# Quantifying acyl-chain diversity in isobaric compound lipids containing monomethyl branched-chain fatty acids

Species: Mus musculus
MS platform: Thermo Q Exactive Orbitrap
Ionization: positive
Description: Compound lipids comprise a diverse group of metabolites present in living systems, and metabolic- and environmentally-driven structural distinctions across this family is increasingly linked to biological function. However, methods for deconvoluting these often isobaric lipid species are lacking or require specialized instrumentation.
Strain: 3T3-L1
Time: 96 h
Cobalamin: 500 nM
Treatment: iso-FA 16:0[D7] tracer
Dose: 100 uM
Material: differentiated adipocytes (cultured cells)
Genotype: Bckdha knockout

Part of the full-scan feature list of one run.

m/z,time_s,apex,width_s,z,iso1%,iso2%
784.6209,1321,1.1e6,10,1,57,-
758.6053,1322,2.6e6,6,1,43,-
706.5977,1322,1.4e6,16,-,-,-
780.5874,1322,8.8e5,6,1,40,-
355.2837,1322,6.9e5,7,-,-,-
806.6027,1322,3.3e5,8,1,52,-
631.5557,1323,3.6e5,9,1,44,-
852.6854,1323,3.5e5,6,1,59,22
669.5427,1324,8.4e5,6,1,52,-
798.6810,1324,6.1e5,7,1,56,17
638.6560,1325,3.5e6,6,1,47,11
615.5795,1325,3.4e6,7,1,42,12
652.6717,1325,1.6e6,6,1,41,10
310.3100,1325,1.4e6,6,1,24,-
664.5871,1325,1.1e6,5,1,51,11
820.6637,1325,8.3e5,6,1,55,-
637.6349,1325,5.5e5,6,-,-,-
974.7499,1325,5.4e5,6,1,54,16
309.3260,1325,4.1e5,6,-,-,-
341.3046,1325,3.3e5,7,-,-,-
1208.1707,1326,7.4e5,6,1,81,37
996.7322,1326,4.1e5,6,1,57,-
822.6745,1326,4.0e5,8,-,-,-
626.5706,1326,4.0e5,6,1,44,-
649.6102,1326,5.4e5,11,1,49,-
1055.2980,1326,4.0e5,5,1,99,68
1054.2971,1326,3.5e5,6,-,-,-
860.7335,1327,8.7e5,7,1,64,-
760.6168,1327,5.2e5,11,1,45,13
822.7477,1327,5.0e5,8,1,51,-
865.6886,1327,4.7e5,7,1,58,-
699.5530,1328,5.4e5,9,1,48,-
815.6709,1328,4.8e5,6,1,58,20
236.0835,1328,3.8e5,87,-,-,-
694.5979,1329,2.7e6,16,1,49,-
547.4720,1329,1.4e6,8,1,35,-
837.7363,1329,7.3e5,8,-,-,-
521.4566,1329,4.2e5,9,1,32,-
804.5467,1329,4.1e5,56,-,-,-
673.5375,1330,1.3e6,10,1,54,13
841.6876,1330,1.2e6,8,1,56,-
720.6132,1331,6.7e5,9,1,47,-
810.6379,1331,5.3e5,6,1,50,-
696.6852,1332,3.5e5,7,1,47,-
715.6573,1333,1.2e6,17,1,51,-
605.5503,1333,4.3e5,7,1,45,16
619.5271,1334,1.6e6,7,1,42,10
579.5346,1334,1.3e6,6,1,39,12
645.5426,1334,1.0e6,7,1,40,10
844.6781,1334,7.2e5,7,1,49,16
640.5873,1335,1.1e6,7,1,43,16
614.5715,1335,7.6e5,6,-,-,-
341.3047,1335,5.1e5,6,1,25,-
313.2734,1335,3.5e5,8,1,22,-
642.5667,1336,1.5e6,17,1,45,11
822.7166,1336,3.5e5,10,1,55,-
670.6698,1337,3.0e6,6,1,47,10
698.7012,1337,6.5e5,6,1,38,-
556.5311,1337,3.3e5,8,1,39,-
834.7181,1338,9.8e5,7,1,57,-
749.7491,1338,3.4e5,5,1,48,-
670.6124,1339,2.3e6,5,1,46,12
836.7328,1339,1.3e6,10,-,-,-
735.7338,1339,3.9e5,5,1,49,-
732.6134,1340,4.3e5,7,1,66,-
1128.3162,1341,3.8e5,5,1,97,104
794.6864,1342,3.1e6,5,1,53,20
493.4077,1342,1.6e6,234,-,-,-
632.6301,1342,7.3e5,10,1,52,12
850.6538,1342,3.5e5,4,1,44,46
264.2683,1343,3.6e5,10,1,17,-
810.7176,1344,1.1e6,8,1,61,-
764.6755,1344,8.1e5,11,1,55,-
778.6914,1344,6.2e5,21,1,52,-
773.7355,1344,4.6e5,8,1,61,-
604.6025,1345,3.8e6,6,1,44,11
622.6132,1345,3.0e6,6,1,46,10
736.6443,1345,2.2e6,19,1,48,-
717.6731,1345,2.2e6,7,1,44,-
745.7041,1345,9.0e5,7,1,53,-
762.6607,1345,7.6e5,9,1,45,-
815.6707,1345,7.5e5,5,1,57,17
731.6885,1345,7.0e5,8,1,51,-
759.7197,1345,6.5e5,7,1,57,10
792.7075,1345,4.5e5,21,-,-,-
644.5952,1346,1.2e6,7,1,44,10
549.4879,1346,1.2e6,8,-,-,-
603.5487,1346,4.4e5,9,1,42,-
739.5845,1346,1.0e6,8,1,55,15
705.6729,1346,9.2e5,6,1,43,12
719.6874,1346,9.2e5,8,1,47,13
747.7195,1346,5.8e5,7,1,54,-
390.3594,1346,5.1e5,7,1,27,-
558.5473,1346,3.4e5,7,1,42,-
733.7039,1347,7.2e5,7,1,49,-
411.3467,1347,6.8e5,6,1,31,-
662.6201,1347,4.7e5,6,-,-,-
684.5559,1347,3.4e5,6,1,54,-
727.5657,1348,1.5e6,5,1,52,14
744.5923,1348,8.1e5,6,1,58,19
